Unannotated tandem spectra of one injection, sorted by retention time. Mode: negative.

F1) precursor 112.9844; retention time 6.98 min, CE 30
peak_mz = [89.219, 90.086, 93.481, 101.210, 101.864, 105.125];
intensity = [82, 100, 81, 75, 78, 80];

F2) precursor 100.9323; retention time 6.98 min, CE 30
peak_mz = [99.925, 100.932];
intensity = [67, 100];

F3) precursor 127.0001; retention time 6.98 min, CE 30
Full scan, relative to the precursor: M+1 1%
peak_mz = [71.180, 122.469];
intensity = [82, 100];

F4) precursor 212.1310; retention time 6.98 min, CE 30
peak_mz = [92.049, 134.027, 136.043, 141.001, 146.097, 148.112, 156.011];
intensity = [29, 6, 22, 29, 43, 100, 19];

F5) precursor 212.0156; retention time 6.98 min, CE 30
peak_mz = [92.049, 136.043, 141.000, 146.097, 148.112, 156.012];
intensity = [30, 21, 32, 46, 100, 21];

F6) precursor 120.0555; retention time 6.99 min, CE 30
peak_mz = [79.029, 120.055];
intensity = [7, 100];

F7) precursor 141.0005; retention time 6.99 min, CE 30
peak_mz = [84.566, 124.951];
intensity = [100, 90];

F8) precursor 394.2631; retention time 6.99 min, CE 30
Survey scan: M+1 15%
peak_mz = [96.064, 165.944, 170.028, 184.929, 193.812];
intensity = [89, 95, 92, 99, 100];

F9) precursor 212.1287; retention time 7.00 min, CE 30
peak_mz = [92.049, 134.027, 136.043, 141.000, 146.097, 148.112, 156.011];
intensity = [29, 6, 23, 32, 45, 100, 19];

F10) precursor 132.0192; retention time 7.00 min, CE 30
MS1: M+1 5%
peak_mz = [77.013, 91.029, 102.874, 132.019];
intensity = [83, 100, 46, 54];

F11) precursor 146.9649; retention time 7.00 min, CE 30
peak_mz = [71.276, 107.433];
intensity = [95, 100];

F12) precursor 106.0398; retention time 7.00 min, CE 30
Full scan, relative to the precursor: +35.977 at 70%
peak_mz = [70.331, 78.580, 79.029, 80.922, 87.527, 106.040];
intensity = [3, 3, 4, 3, 3, 100];

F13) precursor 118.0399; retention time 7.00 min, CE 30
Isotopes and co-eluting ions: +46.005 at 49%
peak_mz = [91.029, 99.002, 100.924, 118.040];
intensity = [49, 8, 15, 100];

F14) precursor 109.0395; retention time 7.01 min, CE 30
peak_mz = [70.897, 82.029, 109.040];
intensity = [12, 28, 100];

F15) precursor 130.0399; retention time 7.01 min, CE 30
peak_mz = [74.238, 89.013, 130.040];
intensity = [12, 44, 100];

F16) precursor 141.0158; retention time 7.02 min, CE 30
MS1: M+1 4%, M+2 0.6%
peak_mz = [91.181, 98.280, 133.578, 141.019];
intensity = [84, 84, 63, 100];

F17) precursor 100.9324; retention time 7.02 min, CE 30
peak_mz = [86.074, 100.932];
intensity = [1, 100];

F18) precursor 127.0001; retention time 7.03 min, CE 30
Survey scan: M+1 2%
peak_mz = [79.791, 84.499];
intensity = [95, 100];

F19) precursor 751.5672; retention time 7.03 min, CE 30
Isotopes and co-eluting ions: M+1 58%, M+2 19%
peak_mz = [99.925, 100.932, 115.920, 116.927, 158.975];
intensity = [3, 35, 100, 3, 48];

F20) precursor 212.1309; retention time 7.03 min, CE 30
peak_mz = [92.049, 136.043, 141.000, 146.096, 148.112, 156.011];
intensity = [28, 20, 31, 45, 100, 20];

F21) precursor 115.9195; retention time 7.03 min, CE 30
peak_mz = [89.013, 99.925, 115.919];
intensity = [65, 13, 100];

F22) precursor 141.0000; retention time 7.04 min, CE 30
peak_mz = [70.361, 89.295, 91.177, 125.188];
intensity = [100, 86, 94, 90];

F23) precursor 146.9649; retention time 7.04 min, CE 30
peak_mz = [79.205, 86.444, 118.559, 138.300];
intensity = [85, 94, 100, 97];

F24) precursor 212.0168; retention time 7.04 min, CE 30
peak_mz = [92.049, 136.043, 141.000, 146.096, 148.112, 156.012];
intensity = [26, 24, 33, 42, 100, 20];

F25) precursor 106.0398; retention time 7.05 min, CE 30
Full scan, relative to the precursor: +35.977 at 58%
peak_mz = [76.820, 106.040];
intensity = [3, 100];

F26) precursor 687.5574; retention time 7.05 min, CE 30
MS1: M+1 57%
peak_mz = [81.058, 99.307, 101.200, 119.817, 219.252, 279.575];
intensity = [73, 73, 100, 82, 95, 89];

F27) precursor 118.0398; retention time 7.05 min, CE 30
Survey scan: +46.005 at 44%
peak_mz = [91.029, 100.925, 118.040];
intensity = [68, 13, 100];

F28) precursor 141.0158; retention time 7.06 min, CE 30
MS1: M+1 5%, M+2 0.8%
peak_mz = [73.061, 81.914, 114.985, 141.019];
intensity = [84, 80, 78, 100];

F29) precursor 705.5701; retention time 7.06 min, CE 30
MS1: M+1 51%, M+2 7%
peak_mz = [72.093, 87.938, 112.985, 214.175, 321.766, 627.521, 645.521, 697.200];
intensity = [11, 10, 27, 12, 11, 76, 100, 13];

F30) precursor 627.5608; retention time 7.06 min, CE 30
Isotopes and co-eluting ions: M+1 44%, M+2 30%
peak_mz = [151.091, 220.120, 329.094, 627.556];
intensity = [45, 63, 62, 100];

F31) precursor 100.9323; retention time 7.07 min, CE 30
peak_mz = [99.925, 100.932];
intensity = [84, 100];

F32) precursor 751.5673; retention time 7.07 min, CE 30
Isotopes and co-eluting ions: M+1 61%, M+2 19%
peak_mz = [99.924, 100.932, 115.920, 116.927, 132.922, 158.975];
intensity = [3, 37, 100, 3, 1, 42];

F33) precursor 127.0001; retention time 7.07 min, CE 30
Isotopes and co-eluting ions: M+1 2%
peak_mz = [71.502, 73.216, 82.115, 82.121, 106.580];
intensity = [82, 73, 100, 83, 83];

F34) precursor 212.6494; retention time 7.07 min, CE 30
peak_mz = [92.049, 93.053, 134.027, 136.043, 137.046, 141.000, 142.004, 146.097, 147.100, 148.112, 149.116, 156.012, 157.014];
intensity = [42, 11, 6, 34, 6, 43, 11, 49, 29, 100, 68, 30, 7];

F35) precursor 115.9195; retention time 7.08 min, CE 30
peak_mz = [89.013, 99.925, 115.919];
intensity = [68, 22, 100];

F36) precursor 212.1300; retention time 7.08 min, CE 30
peak_mz = [92.049, 136.043, 141.000, 146.097, 148.112, 156.011];
intensity = [31, 23, 33, 48, 100, 21];

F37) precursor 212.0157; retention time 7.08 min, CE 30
peak_mz = [92.049, 136.043, 141.001, 146.097, 148.112, 156.012, 212.012];
intensity = [29, 23, 29, 47, 100, 18, 7];

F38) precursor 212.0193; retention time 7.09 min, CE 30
peak_mz = [92.049, 134.027, 136.042, 141.000, 146.097, 148.112, 156.011];
intensity = [27, 5, 22, 28, 45, 100, 20];

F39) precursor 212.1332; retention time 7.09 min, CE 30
peak_mz = [92.049, 136.043, 141.000, 146.097, 148.112, 156.011];
intensity = [30, 20, 30, 47, 100, 21];

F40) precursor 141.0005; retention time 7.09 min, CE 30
peak_mz = [82.597, 97.731, 133.256, 134.715, 137.804];
intensity = [100, 85, 90, 89, 93];

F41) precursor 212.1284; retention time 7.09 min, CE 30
peak_mz = [92.049, 134.027, 136.043, 141.000, 146.096, 148.112, 156.011];
intensity = [28, 5, 22, 27, 43, 100, 19];

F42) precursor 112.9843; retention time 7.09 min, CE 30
peak_mz = [76.870, 87.331, 92.075, 99.832];
intensity = [87, 100, 81, 89];

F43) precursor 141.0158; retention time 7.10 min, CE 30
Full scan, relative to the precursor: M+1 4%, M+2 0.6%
peak_mz = [89.796, 101.685, 130.410];
intensity = [71, 100, 79];

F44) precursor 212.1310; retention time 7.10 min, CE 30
peak_mz = [92.049, 136.043, 141.000, 146.097, 148.112, 156.012];
intensity = [29, 20, 31, 43, 100, 22];

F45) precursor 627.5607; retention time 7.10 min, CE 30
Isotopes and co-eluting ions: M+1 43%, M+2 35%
peak_mz = [220.126, 456.227, 503.712, 505.985];
intensity = [100, 47, 55, 48];

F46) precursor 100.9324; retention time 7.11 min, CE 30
peak_mz = [71.059, 100.932];
intensity = [1, 100];

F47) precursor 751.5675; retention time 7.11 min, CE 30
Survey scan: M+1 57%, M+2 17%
peak_mz = [99.924, 100.932, 115.920, 116.927, 158.975];
intensity = [4, 39, 100, 3, 41];

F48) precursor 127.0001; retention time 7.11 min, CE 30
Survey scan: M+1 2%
peak_mz = [87.498];
intensity = [100];

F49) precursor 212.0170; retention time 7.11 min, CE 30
peak_mz = [92.049, 136.043, 141.001, 146.097, 148.112, 156.011];
intensity = [28, 23, 27, 47, 100, 20];

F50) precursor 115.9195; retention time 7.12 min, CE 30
peak_mz = [89.013, 99.925, 115.919];
intensity = [60, 13, 100];

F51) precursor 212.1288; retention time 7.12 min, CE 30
peak_mz = [92.049, 136.043, 141.000, 146.097, 148.112, 156.012];
intensity = [27, 24, 30, 45, 100, 25];

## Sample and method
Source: Homo sapiens
Instrument: Thermo Q Exactive HF hybrid Orbitrap
Preparation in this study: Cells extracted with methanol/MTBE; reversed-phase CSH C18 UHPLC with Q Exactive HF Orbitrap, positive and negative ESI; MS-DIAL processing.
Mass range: lowmz
Time: 12 days
Material: iPSC-derived cardiomyocytes
Method: reversed phase C18, negative mode
Genotype: wild type
Treatment: fatty acid supplementation
Study: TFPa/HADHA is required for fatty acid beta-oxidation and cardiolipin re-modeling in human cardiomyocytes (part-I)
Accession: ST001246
